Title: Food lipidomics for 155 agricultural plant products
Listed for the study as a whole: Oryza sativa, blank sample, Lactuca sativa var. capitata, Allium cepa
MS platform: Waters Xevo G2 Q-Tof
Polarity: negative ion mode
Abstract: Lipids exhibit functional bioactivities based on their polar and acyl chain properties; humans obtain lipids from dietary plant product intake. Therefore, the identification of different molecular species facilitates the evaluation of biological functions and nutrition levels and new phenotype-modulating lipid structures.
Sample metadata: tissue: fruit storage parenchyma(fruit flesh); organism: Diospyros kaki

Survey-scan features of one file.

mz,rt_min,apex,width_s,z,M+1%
119.944,10.91,1.3e2,1,-,-
179.860,10.91,3.1e2,1,-,-
142.883,10.92,3.3e2,3,-,-
106.041,10.92,1.6e2,2,-,-
324.710,10.92,2.0e2,2,-,-
199.805,10.93,4.3e2,1,-,-
134.895,10.93,1.2e2,3,-,-
219.839,10.93,3.4e2,2,-,-
144.924,10.93,1.2e2,3,-,-
166.063,10.93,1.2e2,3,-,-
669.451,10.93,1.2e2,2,-,-
191.858,10.93,1.1e2,3,-,-
144.883,10.94,2.9e2,4,-,-
148.054,10.94,1.6e2,3,-,-
121.033,10.94,1.8e2,1,-,-
157.926,10.94,1.3e2,3,-,-
119.946,10.95,1.7e2,2,-,-
146.965,10.96,4.7e2,4,-,-
695.462,10.96,1.2e2,4,-,-
120.055,10.96,1.0e2,2,-,-
300.202,10.96,2.2e2,1,-,-
322.715,10.98,2.8e2,9,-,-
243.951,10.98,2.0e2,2,-,-
130.042,10.98,2.5e2,1,-,-
432.629,10.98,1.2e2,2,-,-
115.002,10.99,1.2e2,2,-,-
156.981,10.99,1.2e2,1,-,-
164.891,10.99,3.3e2,2,-,-
695.481,10.99,1.9e2,2,-,-
144.880,11.00,3.2e2,5,-,-
282.920,11.00,1.5e2,2,-,-
695.464,11.01,1.4e2,4,-,-
173.047,11.01,2.8e2,2,-,-
148.050,11.01,2.0e2,4,-,-
138.019,11.01,1.9e2,2,-,-
216.878,11.01,1.5e2,2,-,-
320.716,11.02,4.1e2,2,-,-
142.884,11.03,3.2e2,3,-,-
137.031,11.03,1.6e2,2,-,-
110.037,11.04,3.2e2,3,-,-
